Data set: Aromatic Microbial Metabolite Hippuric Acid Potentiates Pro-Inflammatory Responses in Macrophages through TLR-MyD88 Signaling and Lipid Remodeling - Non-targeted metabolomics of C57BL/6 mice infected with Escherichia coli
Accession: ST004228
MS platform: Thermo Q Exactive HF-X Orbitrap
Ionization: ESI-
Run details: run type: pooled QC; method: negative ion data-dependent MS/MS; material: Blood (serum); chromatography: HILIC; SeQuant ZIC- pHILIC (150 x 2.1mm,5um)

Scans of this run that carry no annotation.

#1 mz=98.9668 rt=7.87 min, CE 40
53.0508	93
53.9254	84
53.9667	78
59.8993	81
60.0498	76
60.9926	100
65.9937	82
76.0616	93
77.9014	88
78.8746	90
79.0089	80
82.9771	100
86.0827	100
88.9624	84
89.9033	85
92.8704	97
94.9022	78
95.9463	100

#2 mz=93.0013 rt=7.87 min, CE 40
65.0396	100
73.0114	46
74.9906	79
76.9877	57
93.0014	18

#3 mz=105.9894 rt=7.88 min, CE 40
59.9963	100
78.9590	17
82.9845	5
105.9893	11

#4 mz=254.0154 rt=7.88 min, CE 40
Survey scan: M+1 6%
61.9882	100

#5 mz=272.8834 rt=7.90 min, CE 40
61.9882	3
99.9256	2
116.9285	100
236.8620	3
254.8725	4
272.8834	33

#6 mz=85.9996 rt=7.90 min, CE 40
60.9105	5
71.5827	6
76.0920	7
85.9997	100

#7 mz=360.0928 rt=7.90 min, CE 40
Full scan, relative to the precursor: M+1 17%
97.0041	47
113.9289	10
114.0307	39
126.1552	10
157.0368	100
190.0935	10
202.0481	48
245.0558	57

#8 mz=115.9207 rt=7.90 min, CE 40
99.9257	44
115.9206	100

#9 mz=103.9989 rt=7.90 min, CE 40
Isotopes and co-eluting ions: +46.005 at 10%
60.0090	100
66.5668	55
81.1656	72
91.1851	60

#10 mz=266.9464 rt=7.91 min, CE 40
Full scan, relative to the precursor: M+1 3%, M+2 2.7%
99.9257	3
109.9339	11
121.9995	64
123.0071	4
125.9288	18
133.9452	6
152.9398	3
165.0054	100
166.0132	9
204.9462	4
222.9562	4
248.9360	74
266.9467	19

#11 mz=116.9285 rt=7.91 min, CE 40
60.1572	3
64.6566	2
73.9783	2
100.9259	100

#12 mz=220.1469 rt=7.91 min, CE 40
55.0363	1
55.0444	1
60.9929	4
61.9882	47
148.0530	7
205.1234	29
205.1455	1
220.1476	100

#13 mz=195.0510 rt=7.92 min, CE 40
75.0088	8
76.0121	4
79.9572	3
116.9285	6
117.9287	8
160.8922	7
177.8953	100
178.0443	4
178.8914	7
178.9030	11
181.0010	3

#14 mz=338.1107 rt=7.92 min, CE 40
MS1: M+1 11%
90.0960	18
97.0042	36
98.0074	22
114.0309	21
124.1438	18
157.0370	100
214.7932	19
275.8816	45
276.8791	40
319.8893	58

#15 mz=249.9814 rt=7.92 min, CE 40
89.9841	2
99.9258	21
100.9335	8
115.9207	25
126.9289	3
133.0535	10
134.0609	6
148.0392	3
153.0068	2
176.0106	2
178.0507	8
217.9911	26
218.1181	4
230.0630	2
234.1117	3
249.9817	100

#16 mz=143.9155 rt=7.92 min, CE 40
62.5057	16
84.4382	19
99.9256	100

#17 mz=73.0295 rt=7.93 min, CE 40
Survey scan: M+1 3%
63.9395	1
73.0295	100

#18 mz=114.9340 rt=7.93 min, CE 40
71.0501	4
86.0631	3
97.9313	32
114.9340	100

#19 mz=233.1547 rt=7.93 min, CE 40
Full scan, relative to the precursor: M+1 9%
79.9582	2
99.9257	5
188.8549	2
214.9138	12
215.0905	2
233.1549	100

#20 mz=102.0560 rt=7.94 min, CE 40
73.0296	56
102.0560	100

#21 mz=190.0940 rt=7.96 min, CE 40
75.0128	24
77.0285	2
87.0086	2
95.0321	1
99.0547	16
99.9257	2
113.0655	3
114.0736	2
121.8765	1
127.0771	51
145.0998	2
172.0704	64
190.0939	100

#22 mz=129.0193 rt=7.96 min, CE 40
72.5726	100
80.9234	93
105.9837	96

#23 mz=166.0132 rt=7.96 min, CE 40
79.9574	100
80.9652	6
123.0076	11
166.0134	12

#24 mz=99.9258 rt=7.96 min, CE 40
57.7876	2
59.4885	3
64.0604	3
66.7568	3
69.0538	3
99.9258	100

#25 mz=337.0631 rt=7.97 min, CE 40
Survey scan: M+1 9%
60.9096	3
97.0044	43
100.9338	11
106.9866	13
114.0307	37
115.9210	17
116.9290	9
157.0368	100
161.9924	6
222.0248	32
274.8816	48
275.8825	5
277.0336	4
318.8886	46

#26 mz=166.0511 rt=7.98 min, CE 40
68.9958	1
79.9574	57
80.9652	4
123.0077	6
124.0152	4
166.0543	100

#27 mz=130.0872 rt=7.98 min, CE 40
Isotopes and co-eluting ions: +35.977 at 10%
61.1250	35
103.1867	37
104.1095	40
110.9366	35
111.4527	35
130.0870	100

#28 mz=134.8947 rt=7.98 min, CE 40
59.0696	1
75.0090	1
99.9259	5
134.8947	100

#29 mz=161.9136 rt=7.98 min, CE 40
115.9207	100
161.9137	16

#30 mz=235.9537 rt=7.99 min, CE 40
61.9882	100
99.9256	4
100.9334	14
115.9206	22
116.0352	4
131.0377	2
133.0534	2
191.8493	5
206.1268	2
217.9915	4
220.1483	2
221.1505	22

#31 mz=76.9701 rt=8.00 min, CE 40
59.9671	2
59.9851	1
61.9641	1
76.9700	100

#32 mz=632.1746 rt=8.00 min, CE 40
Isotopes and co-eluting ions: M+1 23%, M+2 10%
215.0155	55
358.7543	54
377.2435	47
394.8025	49
570.1764	100
602.1655	98

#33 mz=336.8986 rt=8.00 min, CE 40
97.0043	49
100.9335	15
106.9863	12
114.0309	32
115.9206	16
157.0367	100
161.9923	5
222.0253	28
274.8807	67
275.8792	5
277.0293	7
304.2528	4
318.8882	68
336.8983	26

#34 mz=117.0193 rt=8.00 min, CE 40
99.9259	100
101.0636	2

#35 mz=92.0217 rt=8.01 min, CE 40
59.9671	6
60.9666	10
74.9908	25
75.9902	100
75.9943	13
92.0213	13

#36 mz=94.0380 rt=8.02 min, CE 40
66.0348	7
66.0430	3
75.9902	2
76.9700	33
94.0379	100

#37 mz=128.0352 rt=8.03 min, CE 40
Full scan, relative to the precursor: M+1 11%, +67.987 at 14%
54.3342	23
61.5858	21
79.3499	24
107.1530	23
128.0352	100

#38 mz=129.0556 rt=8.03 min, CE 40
95.2266	100
126.0593	93

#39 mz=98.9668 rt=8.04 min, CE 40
57.0343	100
74.0433	64

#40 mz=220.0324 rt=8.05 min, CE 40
55.0365	3
55.0444	2
61.9882	100
148.0531	21
177.0925	2
177.1288	2
205.1234	81

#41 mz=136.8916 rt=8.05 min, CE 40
53.0455	1
99.9257	5
108.0591	2
136.8917	100

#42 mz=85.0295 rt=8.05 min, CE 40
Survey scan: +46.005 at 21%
58.9886	17
85.0297	100

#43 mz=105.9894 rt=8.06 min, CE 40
59.9964	100
78.9590	13
105.9895	16

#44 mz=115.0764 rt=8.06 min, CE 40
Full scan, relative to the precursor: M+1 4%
52.1103	2
57.9095	2
90.2073	3
97.7676	3
99.9258	100

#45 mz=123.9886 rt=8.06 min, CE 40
61.7607	59
72.4959	55
75.1569	54
86.2668	53
86.8417	54
87.5634	58
91.7782	52
94.0302	100

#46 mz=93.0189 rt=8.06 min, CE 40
65.0395	100
73.0114	38
74.9908	93
76.9876	67

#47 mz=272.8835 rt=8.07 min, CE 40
61.9883	3
99.9259	2
116.9285	100
236.8620	3
254.8725	3
272.8836	33

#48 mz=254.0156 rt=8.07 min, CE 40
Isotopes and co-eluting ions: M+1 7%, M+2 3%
61.9883	100

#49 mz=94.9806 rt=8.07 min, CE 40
77.9696	100
79.9573	3

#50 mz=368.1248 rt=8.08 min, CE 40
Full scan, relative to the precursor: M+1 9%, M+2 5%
97.0041	39
114.0309	29
157.0368	100
166.0540	21

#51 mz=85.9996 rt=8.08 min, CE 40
52.3913	5
57.8873	5
65.5955	4
75.8481	5
85.9997	100

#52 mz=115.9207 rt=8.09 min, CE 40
99.9258	49
115.9207	100

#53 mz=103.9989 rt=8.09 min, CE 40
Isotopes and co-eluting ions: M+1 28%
56.1859	68
56.3770	69
58.5526	68
60.0089	100
66.6098	61
80.5739	67

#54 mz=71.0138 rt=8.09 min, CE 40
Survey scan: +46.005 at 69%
64.7487	7
71.0139	100

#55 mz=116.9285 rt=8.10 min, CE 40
60.9097	3
64.6165	3
67.3998	3
100.9259	100
108.4062	3

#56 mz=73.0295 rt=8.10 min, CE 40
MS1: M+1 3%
51.0267	1
73.0295	100

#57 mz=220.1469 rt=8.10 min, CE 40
55.0363	1
55.0388	1
55.0442	1
55.0467	1
61.9882	17
115.9205	1
148.0529	6
177.1287	1
204.1463	1
205.1236	29
220.1469	100

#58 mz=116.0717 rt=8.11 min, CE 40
99.9258	100
116.0717	10

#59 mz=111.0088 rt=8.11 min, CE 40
65.9985	100
83.0138	74

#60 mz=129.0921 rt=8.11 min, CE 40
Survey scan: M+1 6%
62.5325	16
66.1448	14
96.2551	16
129.0921	100

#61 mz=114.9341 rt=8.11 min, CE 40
59.1508	3
61.8497	3
73.4758	3
96.3927	3
97.9312	33
108.7497	3
114.9340	100

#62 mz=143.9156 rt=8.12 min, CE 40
64.0259	16
70.0571	17
89.9988	19
99.9258	100
115.0364	17

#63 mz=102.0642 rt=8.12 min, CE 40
73.0296	94
78.9736	47
102.0639	100

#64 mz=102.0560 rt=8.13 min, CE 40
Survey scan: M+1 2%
73.0295	23
97.0421	6
102.0563	100

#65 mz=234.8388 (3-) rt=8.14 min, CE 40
78.9592	2
99.9259	2
156.8952	3
178.1003	4
190.8488	33
205.1233	3
208.8591	8
216.8620	5
216.9113	6
220.1471	100

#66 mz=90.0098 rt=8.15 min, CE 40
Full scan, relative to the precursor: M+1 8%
62.5586	2
90.0098	100

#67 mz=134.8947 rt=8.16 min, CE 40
99.9258	4
107.0501	1
134.8948	100

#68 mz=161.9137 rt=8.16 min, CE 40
115.9208	100
161.9139	17

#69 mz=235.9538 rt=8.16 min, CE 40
61.9883	100
191.8493	4
221.1510	16

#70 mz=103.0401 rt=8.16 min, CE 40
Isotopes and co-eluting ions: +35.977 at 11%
57.0345	100
57.0898	55
98.6814	60

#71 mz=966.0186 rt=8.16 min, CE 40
424.2235	41
444.1909	36
467.1904	50
663.3502	56
938.1208	69
941.1129	42
941.9911	35
943.0151	39
943.2337	61
944.4482	77
946.4569	36
948.6740	69
950.1023	78
951.3696	100
951.5682	54
953.4489	59
953.6737	34
955.4572	36

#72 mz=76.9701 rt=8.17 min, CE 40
59.9671	3
76.9701	100

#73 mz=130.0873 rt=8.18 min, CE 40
53.1616	31
59.5647	32
123.1609	32
130.0874	100

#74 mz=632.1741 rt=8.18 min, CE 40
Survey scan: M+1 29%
62.0035	43
79.0127	48
171.1107	49
431.2708	46
570.1692	59
584.7444	55
602.1646	100
